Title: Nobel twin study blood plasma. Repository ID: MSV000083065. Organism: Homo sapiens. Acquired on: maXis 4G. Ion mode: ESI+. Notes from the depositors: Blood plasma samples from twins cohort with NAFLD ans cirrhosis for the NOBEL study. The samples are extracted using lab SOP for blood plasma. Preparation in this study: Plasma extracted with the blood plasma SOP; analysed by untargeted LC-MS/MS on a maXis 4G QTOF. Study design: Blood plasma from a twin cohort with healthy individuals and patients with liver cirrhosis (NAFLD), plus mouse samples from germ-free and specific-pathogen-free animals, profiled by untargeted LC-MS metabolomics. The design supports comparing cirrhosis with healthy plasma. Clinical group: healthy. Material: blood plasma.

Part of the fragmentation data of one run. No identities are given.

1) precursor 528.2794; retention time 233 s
m/z  intensité
132.103  1.000
86.098  0.776
234.124  0.297
498.488  0.290
87.099  0.259
245.188  0.259
440.230  0.259
166.059  0.255
251.148  0.245
285.227  0.224

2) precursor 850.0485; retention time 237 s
m/z  intensité
808.003  1.000
809.007  0.167
850.040  0.122
411.938  0.082
653.940  0.079
675.963  0.079
515.519  0.075
646.903  0.071
248.918  0.068
227.924  0.067

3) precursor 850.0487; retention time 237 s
m/z  intensité
808.002  1.000
808.989  0.212
809.036  0.158
577.820  0.088
709.135  0.088
132.995  0.084
257.172  0.079
299.930  0.079
694.966  0.076
82.943  0.072

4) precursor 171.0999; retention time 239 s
m/z  intensité
171.099  1.000
149.943  0.227
83.051  0.188
169.077  0.155
79.053  0.139
111.021  0.129
135.078  0.123
125.083  0.100
128.971  0.100
109.102  0.097

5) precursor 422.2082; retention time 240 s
m/z  intensité
422.209  1.000
238.136  0.127
298.154  0.120
197.107  0.100
282.165  0.060
255.131  0.053
187.076  0.049
256.143  0.038
132.087  0.036
229.143  0.036

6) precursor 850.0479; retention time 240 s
m/z  intensité
807.999  1.000
809.010  0.376
675.993  0.319
850.054  0.260
391.949  0.159
418.916  0.138
227.925  0.135
339.956  0.135
431.947  0.132
697.010  0.127

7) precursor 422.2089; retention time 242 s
m/z  intensité
422.207  1.000
298.156  0.236
238.135  0.194
255.138  0.130
287.123  0.121
211.122  0.110
362.913  0.088
241.121  0.084
133.086  0.081
262.041  0.079

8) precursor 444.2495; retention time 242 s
m/z  intensité
265.154  1.000
321.147  0.931
442.241  0.905
260.174  0.738
277.155  0.626
444.254  0.541
182.063  0.334
322.151  0.275
163.078  0.269
363.109  0.262

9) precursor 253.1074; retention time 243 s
m/z  intensité
193.088  1.000
253.110  0.729
207.100  0.203
175.078  0.189
165.053  0.163
178.066  0.130
194.088  0.100
147.083  0.098
137.071  0.086
215.044  0.086

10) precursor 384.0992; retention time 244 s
m/z  intensité
384.103  1.000
190.085  0.124
217.004  0.090
304.099  0.083
120.079  0.068
153.015  0.068
303.084  0.065
334.110  0.053
367.981  0.053
202.108  0.046

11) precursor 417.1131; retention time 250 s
m/z  intensité
417.114  1.000
264.054  0.896
246.044  0.839
228.033  0.574
247.045  0.152
130.068  0.125
379.103  0.092
157.012  0.079
229.035  0.079
199.032  0.077

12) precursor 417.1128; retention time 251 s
m/z  intensité
417.115  1.000
246.045  0.795
264.053  0.570
228.034  0.154
318.156  0.154
415.193  0.148
247.045  0.145
275.078  0.134
110.108  0.120
98.084  0.114

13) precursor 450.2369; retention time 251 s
m/z  intensité
450.241  1.000
448.223  0.593
194.109  0.085
256.214  0.080
228.131  0.067
228.036  0.066
185.081  0.063
131.077  0.060
283.079  0.057
412.146  0.057

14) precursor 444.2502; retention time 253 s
m/z  intensité
444.254  1.000
261.177  0.218
442.227  0.211
260.177  0.204
279.167  0.120
141.103  0.118
97.075  0.112
277.155  0.097
237.088  0.083
193.137  0.081

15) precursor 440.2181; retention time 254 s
m/z  intensité
440.220  1.000
252.125  0.536
163.073  0.209
256.143  0.180
438.207  0.121
425.175  0.075
253.133  0.072
111.090  0.067
405.185  0.067
189.050  0.065

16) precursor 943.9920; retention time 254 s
m/z  intensité
943.996  1.000
734.255  0.143
365.127  0.130
321.924  0.127
822.864  0.120
198.955  0.112
662.006  0.112
325.151  0.107
707.250  0.099
600.599  0.096

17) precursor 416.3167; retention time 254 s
m/z  intensité
299.140  1.000
416.317  0.382
300.140  0.123
225.101  0.098
271.144  0.089
255.115  0.080
233.099  0.077
284.113  0.073
414.241  0.064
197.109  0.063

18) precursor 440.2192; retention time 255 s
m/z  intensité
440.214  1.000
252.123  0.776
243.139  0.132
438.205  0.131
293.149  0.129
163.079  0.100
135.083  0.097
426.244  0.091
424.217  0.090
256.142  0.084

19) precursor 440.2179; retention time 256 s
m/z  intensité
440.220  1.000
252.123  0.501
253.124  0.069
163.078  0.060
256.146  0.047
125.063  0.046
265.159  0.045
279.133  0.042
424.189  0.037
409.223  0.036

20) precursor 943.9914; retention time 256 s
m/z  intensité
944.003  1.000
416.953  0.216
279.017  0.194
807.186  0.194
655.065  0.185
901.645  0.185
246.867  0.181
683.136  0.177
335.153  0.172
218.039  0.168

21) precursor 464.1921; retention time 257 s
m/z  intensité
288.160  1.000
464.196  0.598
203.072  0.536
289.166  0.110
290.178  0.101
137.059  0.092

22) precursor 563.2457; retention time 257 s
m/z  intensité
387.216  1.000
563.243  1.000
531.525  0.231
356.662  0.208
81.046  0.204
118.997  0.190
442.070  0.190
371.212  0.185
454.184  0.185
194.088  0.181

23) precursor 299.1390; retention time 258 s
m/z  intensité
299.142  1.000
225.104  0.193
271.140  0.144
240.126  0.125
85.029  0.123
196.076  0.122
211.082  0.122
164.076  0.114
194.094  0.107
226.110  0.092

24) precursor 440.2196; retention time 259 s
m/z  intensité
252.123  1.000
424.231  0.491
163.076  0.419
340.965  0.234
325.181  0.221
117.960  0.198
322.151  0.198
168.075  0.194
141.103  0.185
163.045  0.185

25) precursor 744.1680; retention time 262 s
m/z  intensité
744.176  1.000
255.212  0.266
625.115  0.266
311.002  0.252
305.044  0.248
607.130  0.237
423.050  0.234
726.173  0.226
338.019  0.204
241.006  0.201

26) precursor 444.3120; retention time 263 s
m/z  intensité
444.309  1.000
299.141  0.402
400.007  0.154
432.784  0.105
424.219  0.086
151.044  0.084
387.238  0.084
425.231  0.084
341.231  0.082
191.162  0.078

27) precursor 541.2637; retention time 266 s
m/z  intensité
347.227  1.000
507.499  0.387
498.497  0.360
329.213  0.325
366.233  0.258
365.229  0.203
123.118  0.198
348.219  0.190
175.112  0.171
293.182  0.171

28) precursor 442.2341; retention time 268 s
m/z  intensité
299.137  1.000
442.237  0.594
302.189  0.336
424.226  0.270
131.075  0.140
114.092  0.130
277.156  0.116
246.163  0.112
383.188  0.108
252.119  0.107

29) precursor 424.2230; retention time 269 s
m/z  intensité
424.223  1.000
243.136  0.182
256.143  0.157
242.130  0.067
257.148  0.052
163.076  0.045
244.141  0.035
300.172  0.028
278.160  0.023
422.221  0.023

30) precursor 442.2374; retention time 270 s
m/z  intensité
424.224  1.000
135.078  0.446
440.219  0.418
252.124  0.324
425.242  0.296
321.142  0.265
258.162  0.251
163.079  0.247
299.135  0.219
300.150  0.216

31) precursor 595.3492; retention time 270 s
m/z  intensité
345.180  1.000
470.265  0.995
595.347  0.869
184.074  0.405
592.335  0.352
178.092  0.207
166.084  0.193
285.163  0.190
180.102  0.173
93.068  0.140

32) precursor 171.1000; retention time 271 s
m/z  intensité
171.100  1.000
149.940  0.124
129.990  0.111
153.093  0.105
157.072  0.089
124.024  0.081
148.067  0.079
95.083  0.072
130.942  0.070
132.009  0.063

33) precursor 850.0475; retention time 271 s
m/z  intensité
807.995  1.000
809.005  0.396
850.050  0.368
319.935  0.148
391.932  0.097
592.016  0.095
848.441  0.085
807.755  0.083
135.076  0.077
456.939  0.077

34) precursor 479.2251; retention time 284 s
m/z  intensité
304.196  1.000
285.187  0.525
286.195  0.483
123.048  0.279
199.077  0.275
243.147  0.275
477.249  0.238
182.155  0.213
395.097  0.200
464.151  0.200

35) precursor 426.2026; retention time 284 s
m/z  intensité
426.203  1.000
424.225  0.347
398.206  0.283
316.162  0.240
97.078  0.192
261.115  0.190
243.141  0.174
399.216  0.158
412.289  0.154
305.108  0.142

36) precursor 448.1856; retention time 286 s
m/z  intensité
296.140  1.000
251.166  0.238
297.141  0.200
446.232  0.200
324.972  0.188
269.174  0.181
429.277  0.147
332.964  0.137
242.027  0.128
289.153  0.128

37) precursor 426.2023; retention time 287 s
m/z  intensité
424.231  1.000
364.823  0.473
243.141  0.454
305.114  0.407
179.053  0.373
245.117  0.307
118.084  0.300
184.076  0.293
244.945  0.293
371.090  0.293

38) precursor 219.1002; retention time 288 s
m/z  intensité
219.102  1.000
167.060  0.150
194.985  0.111
195.997  0.108
143.007  0.106
130.064  0.103
203.063  0.100
107.082  0.097
200.130  0.092
132.010  0.089

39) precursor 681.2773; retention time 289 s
m/z  intensité
299.140  1.000
429.166  0.546
300.143  0.452
285.116  0.165
430.165  0.163
286.123  0.105
411.153  0.102
482.197  0.102
324.136  0.098
210.091  0.093

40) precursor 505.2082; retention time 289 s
m/z  intensité
329.173  1.000
283.171  0.534
241.122  0.507
459.205  0.370
265.157  0.251
330.176  0.239
301.179  0.233
223.111  0.206
432.132  0.182
217.121  0.167

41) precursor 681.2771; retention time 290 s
m/z  intensité
299.136  1.000
395.198  0.314
370.042  0.253
323.145  0.239
229.096  0.211
412.157  0.207
223.109  0.193
557.068  0.193
627.112  0.188
121.065  0.178

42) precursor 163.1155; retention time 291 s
m/z  intensité
163.114  1.000
147.070  0.172
145.106  0.169
118.942  0.162
121.107  0.162
110.041  0.155
107.053  0.134
76.998  0.127
105.076  0.127
126.045  0.123

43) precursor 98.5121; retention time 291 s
m/z  intensité
87.005  1.000
96.008  0.493
77.997  0.211
79.927  0.156
97.010  0.136
82.991  0.133
88.021  0.133

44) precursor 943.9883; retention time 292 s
m/z  intensité
943.990  1.000
304.976  0.214
296.095  0.210
247.009  0.185
888.916  0.177
499.234  0.173
204.061  0.156
572.133  0.156
603.161  0.156
628.699  0.156

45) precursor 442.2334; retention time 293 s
m/z  intensité
442.237  1.000
318.180  0.620
424.226  0.402
293.150  0.314
425.229  0.229
224.125  0.226
265.154  0.211
156.091  0.161
414.235  0.139
262.134  0.123

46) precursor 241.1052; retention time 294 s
m/z  intensité
241.108  1.000
212.995  0.230
169.093  0.179
237.030  0.157
239.238  0.150
113.962  0.139
92.947  0.117
203.061  0.117
219.066  0.117
199.163  0.102

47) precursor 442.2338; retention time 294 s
m/z  intensité
442.238  1.000
318.183  0.536
424.215  0.386
224.128  0.333
199.126  0.277
293.151  0.262
205.132  0.243
156.088  0.206
425.069  0.191
425.220  0.183

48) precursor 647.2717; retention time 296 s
m/z  intensité
647.269  1.000
329.147  0.318
629.264  0.296
281.130  0.242
299.112  0.239
313.123  0.239
217.041  0.233
299.136  0.223
298.140  0.220
331.129  0.217

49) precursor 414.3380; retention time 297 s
m/z  intensité
414.335  1.000
292.992  0.131
279.114  0.109
370.996  0.102
371.151  0.099
300.198  0.097
380.264  0.097
95.085  0.094
185.085  0.094
303.064  0.092

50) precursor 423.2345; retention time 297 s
m/z  intensité
423.240  1.000
421.216  0.387
256.146  0.293
381.054  0.270
97.064  0.225
299.144  0.225
296.969  0.216
147.106  0.203
359.085  0.203
211.061  0.194

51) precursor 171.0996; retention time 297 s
m/z  intensité
171.101  1.000
165.007  0.163
168.074  0.130
131.106  0.116
131.928  0.114
155.104  0.114
111.078  0.102
119.003  0.097
130.043  0.094
140.957  0.094

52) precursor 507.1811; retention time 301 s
m/z  intensité
443.143  1.000
154.991  0.334
485.173  0.309
175.114  0.306
343.141  0.274
444.152  0.259
328.183  0.211
505.213  0.211
255.169  0.202
484.165  0.199

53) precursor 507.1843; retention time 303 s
m/z  intensité
443.142  1.000
505.207  0.371
345.173  0.240
113.963  0.224
444.154  0.189
329.171  0.173
136.917  0.161
484.178  0.157
193.921  0.154
343.135  0.150

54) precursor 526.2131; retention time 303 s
m/z  intensité
443.143  1.000
425.134  0.500
444.147  0.374
345.161  0.269
507.508  0.259
364.186  0.245
195.960  0.228
461.147  0.211
154.929  0.187
484.171  0.180

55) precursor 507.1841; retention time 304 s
m/z  intensité
443.142  1.000
461.152  0.524
195.960  0.498
407.111  0.461
441.107  0.383
343.136  0.342
131.977  0.334
444.139  0.305
136.921  0.301
211.936  0.282

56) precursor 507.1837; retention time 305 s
m/z  intensité
443.147  1.000
154.930  0.571
407.125  0.542
444.147  0.417
113.963  0.413
425.131  0.296
361.140  0.283
172.941  0.279
345.168  0.254
408.132  0.242

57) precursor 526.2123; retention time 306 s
m/z  intensité
443.141  1.000
484.163  0.382
425.133  0.300
172.942  0.273
444.153  0.250
345.172  0.217
136.919  0.167
327.162  0.138
154.929  0.126
524.549  0.126

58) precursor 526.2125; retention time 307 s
m/z  intensité
443.150  1.000
484.170  0.389
136.926  0.358
444.150  0.295
502.181  0.264
253.192  0.247
425.130  0.243
345.174  0.236
407.130  0.212
230.900  0.191

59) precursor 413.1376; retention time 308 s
m/z  intensité
142.940  1.000
254.199  0.255
413.140  0.226
253.208  0.179
259.062  0.160
177.059  0.151
123.077  0.141
209.074  0.129
81.032  0.126
395.204  0.126

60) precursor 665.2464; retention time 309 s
m/z  intensité
333.107  1.000
315.129  0.773
316.133  0.263
334.117  0.197
461.175  0.183
264.079  0.172
188.070  0.166
607.343  0.155
233.088  0.150
317.109  0.147

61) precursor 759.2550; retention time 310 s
m/z  intensité
519.157  1.000
271.086  0.773
253.074  0.712
537.165  0.572
235.064  0.555
520.159  0.308
315.075  0.272
475.164  0.185
254.077  0.135
285.070  0.120

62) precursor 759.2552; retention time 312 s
m/z  intensité
519.158  1.000
235.062  0.699
537.164  0.554
253.075  0.514
520.164  0.480
271.083  0.399
315.075  0.344
297.068  0.277
254.085  0.267
756.922  0.240

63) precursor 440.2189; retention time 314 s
m/z  intensité
440.221  1.000
412.218  0.191
263.136  0.169
252.126  0.157
237.151  0.148
270.883  0.124
317.175  0.103
319.127  0.103
123.068  0.101
163.081  0.083

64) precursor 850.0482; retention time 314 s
m/z  intensité
808.005  1.000
850.057  0.137
809.003  0.135
225.929  0.124
675.984  0.124
563.963  0.122
121.106  0.118
665.079  0.103
562.990  0.101
810.018  0.096

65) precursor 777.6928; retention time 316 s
m/z  intensité
731.692  1.000
323.964  0.504
777.686  0.435
350.972  0.308
223.064  0.260
732.694  0.224
576.771  0.186
259.961  0.181
604.785  0.177
129.101  0.167

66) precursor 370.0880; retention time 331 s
m/z  intensité
370.090  1.000
155.025  0.990
183.020  0.314
212.048  0.217
322.083  0.178
157.025  0.164
140.069  0.115
184.052  0.098
152.026  0.085
185.018  0.076

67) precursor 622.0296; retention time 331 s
m/z  intensité
622.030  1.000
432.313  0.198
540.005  0.140
414.309  0.088
351.964  0.078
339.271  0.076
475.995  0.070
393.971  0.056
182.973  0.052
229.193  0.051

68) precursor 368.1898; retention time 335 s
m/z  intensité
368.189  1.000
138.057  0.192
155.027  0.172
126.039  0.129
109.106  0.124
290.816  0.119
200.051  0.109
308.165  0.109
173.042  0.104
284.949  0.104

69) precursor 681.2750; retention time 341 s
m/z  intensité
299.139  1.000
429.170  0.703
300.142  0.569
129.103  0.341
152.069  0.190
430.167  0.179
187.110  0.157
84.080  0.155
663.850  0.151
676.888  0.147

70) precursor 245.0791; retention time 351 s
m/z  intensité
213.062  1.000
168.986  0.804
230.925  0.714
97.989  0.679
205.012  0.679
145.009  0.643
155.005  0.643
84.959  0.625
218.168  0.607
221.069  0.589

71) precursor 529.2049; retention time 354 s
m/z  intensité
529.210  1.000
353.174  0.294
307.168  0.276
388.992  0.151
498.504  0.137
173.990  0.131
354.177  0.131
342.821  0.122
429.145  0.119
486.218  0.116

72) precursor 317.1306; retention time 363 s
m/z  intensité
299.140  1.000
225.105  0.346
206.104  0.309
163.087  0.297
257.111  0.244
212.126  0.232
300.140  0.144
188.092  0.122
258.095  0.122
271.145  0.115

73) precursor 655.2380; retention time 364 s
m/z  intensité
451.146  1.000
655.242  0.528
357.110  0.472
405.150  0.396
449.127  0.260
279.136  0.247
277.144  0.236
321.128  0.191
653.323  0.191
352.140  0.184

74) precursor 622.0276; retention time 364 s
m/z  intensité
622.030  1.000
475.990  0.104
243.942  0.073
540.004  0.069
477.982  0.063
227.993  0.055
331.959  0.050
393.975  0.048
587.424  0.045
168.001  0.043

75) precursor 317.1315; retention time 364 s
m/z  intensité
299.135  1.000
225.101  0.195
290.124  0.170
210.077  0.164
209.111  0.150
205.098  0.142
149.132  0.136
297.154  0.136
315.139  0.136
172.097  0.130

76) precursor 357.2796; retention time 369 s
m/z  intensité
357.277  1.000
133.103  0.428
135.117  0.412
81.072  0.382
355.238  0.315
117.071  0.286
286.071  0.260
121.099  0.248
355.273  0.231
339.189  0.219

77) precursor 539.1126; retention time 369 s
m/z  intensité
184.075  1.000
518.326  0.765
104.107  0.358
539.114  0.352
519.320  0.161
536.327  0.086
185.082  0.069
421.094  0.069
520.335  0.066
506.247  0.052

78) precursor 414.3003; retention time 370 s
m/z  intensité
414.304  1.000
297.137  0.545
201.157  0.377
161.131  0.364
324.282  0.364
332.224  0.291
147.016  0.277
341.286  0.268
191.144  0.227
339.266  0.227

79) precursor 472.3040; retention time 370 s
m/z  intensité
472.305  1.000
184.072  0.218
131.087  0.201
408.946  0.131
423.100  0.131
195.074  0.126
201.057  0.115
355.227  0.112
79.053  0.109
135.082  0.109

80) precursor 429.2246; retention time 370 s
m/z  intensité
429.223  1.000
414.304  0.255
163.114  0.153
239.175  0.134
427.187  0.134
427.334  0.134
321.267  0.131
335.909  0.131
76.039  0.124
155.011  0.121

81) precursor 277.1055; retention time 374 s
m/z  intensité
277.103  1.000
256.935  0.167
215.160  0.108
213.080  0.094
98.976  0.085
254.141  0.085
229.011  0.080
177.127  0.078
125.131  0.076
168.062  0.076

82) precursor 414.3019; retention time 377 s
m/z  intensité
76.041  1.000
344.114  0.800
161.133  0.560
149.130  0.528
299.130  0.480
125.100  0.448
215.180  0.432
357.023  0.432
412.310  0.424
109.069  0.408

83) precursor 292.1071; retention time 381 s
m/z  intensité
269.104  1.000
260.098  0.749
292.111  0.600
217.123  0.541
225.064  0.365
212.053  0.361
126.969  0.357
221.062  0.333
143.087  0.306
234.065  0.306

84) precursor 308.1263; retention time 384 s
m/z  intensité
308.129  1.000
258.976  0.166
208.969  0.145
84.082  0.142
259.980  0.140
149.013  0.125
215.055  0.122
157.104  0.113
229.077  0.113
235.008  0.110

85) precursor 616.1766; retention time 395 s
m/z  intensité
616.174  1.000
557.172  0.425
558.161  0.241
498.150  0.184
497.135  0.160
499.154  0.091
486.109  0.086
468.092  0.083
256.929  0.081
261.043  0.081

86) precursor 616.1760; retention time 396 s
m/z  intensité
616.177  1.000
498.150  0.332
497.135  0.184
557.164  0.181
558.163  0.155
499.149  0.136
229.921  0.087
299.137  0.087
496.157  0.057
145.995  0.055

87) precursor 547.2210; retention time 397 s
m/z  intensité
530.201  1.000
529.208  0.522
209.109  0.383
257.092  0.374
267.116  0.252
295.108  0.244
507.511  0.235
184.072  0.213
270.900  0.204
402.181  0.204

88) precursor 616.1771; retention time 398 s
m/z  intensité
616.181  1.000
498.146  0.678
557.175  0.595
499.151  0.322
558.156  0.292
441.375  0.236
614.175  0.236
590.227  0.186
499.030  0.173
482.130  0.166

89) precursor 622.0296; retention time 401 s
m/z  intensité
622.029  1.000
255.212  0.784
449.250  0.323
256.215  0.154
273.225  0.129
161.132  0.115
447.318  0.107
245.937  0.099
539.997  0.099
159.117  0.094

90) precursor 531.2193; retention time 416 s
m/z  intensité
531.222  1.000
355.197  0.234
309.183  0.156
200.887  0.096
184.073  0.094
529.340  0.094
491.078  0.092
258.167  0.086
251.006  0.084
249.072  0.081

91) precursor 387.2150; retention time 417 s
m/z  intensité
387.215  1.000
335.972  0.106
294.936  0.091
241.164  0.082
346.083  0.082
192.953  0.073
185.123  0.072
102.092  0.070
371.213  0.070
385.263  0.070

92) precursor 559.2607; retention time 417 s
m/z  intensité
440.221  1.000
559.257  0.674
250.100  0.588
422.218  0.420
276.120  0.412
292.150  0.337
184.075  0.333
276.088  0.224
507.491  0.220
249.093  0.200

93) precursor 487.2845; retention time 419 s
m/z  intensité
104.108  1.000
431.219  0.575
487.281  0.538
285.242  0.204
146.983  0.160
86.096  0.132
184.072  0.097
458.240  0.062
156.075  0.061
286.240  0.056

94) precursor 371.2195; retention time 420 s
m/z  intensité
371.222  1.000
85.029  0.252
355.238  0.134
124.085  0.104
205.053  0.102
110.109  0.090
195.088  0.086
160.968  0.082
294.243  0.080
144.020  0.076

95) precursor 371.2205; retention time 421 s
m/z  intensité
371.218  1.000
369.210  0.123
85.033  0.089
281.165  0.082
311.222  0.080
125.095  0.066
246.829  0.064
337.397  0.061
140.010  0.060
175.029  0.060

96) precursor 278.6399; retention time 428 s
m/z  intensité
136.931  1.000
133.066  0.747
184.071  0.747
81.067  0.718
200.085  0.634
203.029  0.620
137.060  0.591
131.000  0.521
137.936  0.521
180.958  0.521

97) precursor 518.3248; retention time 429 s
m/z  intensité
184.074  1.000
518.326  0.806
104.108  0.385
125.001  0.123
86.097  0.099
185.078  0.062
105.109  0.062
258.110  0.040
146.984  0.038
501.315  0.034

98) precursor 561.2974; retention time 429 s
m/z  intensité
104.107  1.000
505.232  0.832
561.299  0.625
146.982  0.167
86.098  0.153
506.232  0.153
162.948  0.103
341.181  0.095
184.075  0.080
381.240  0.058

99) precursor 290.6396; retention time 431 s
m/z  intensité
184.076  1.000
104.106  0.860
125.001  0.860
240.104  0.649
112.990  0.566
86.097  0.371
136.930  0.339
198.971  0.311
180.957  0.295
192.960  0.291

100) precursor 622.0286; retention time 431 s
m/z  intensité
622.029  1.000
540.008  0.164
210.919  0.069
269.937  0.063
477.991  0.060
245.943  0.057
227.924  0.056
475.993  0.055
287.945  0.055
290.929  0.049
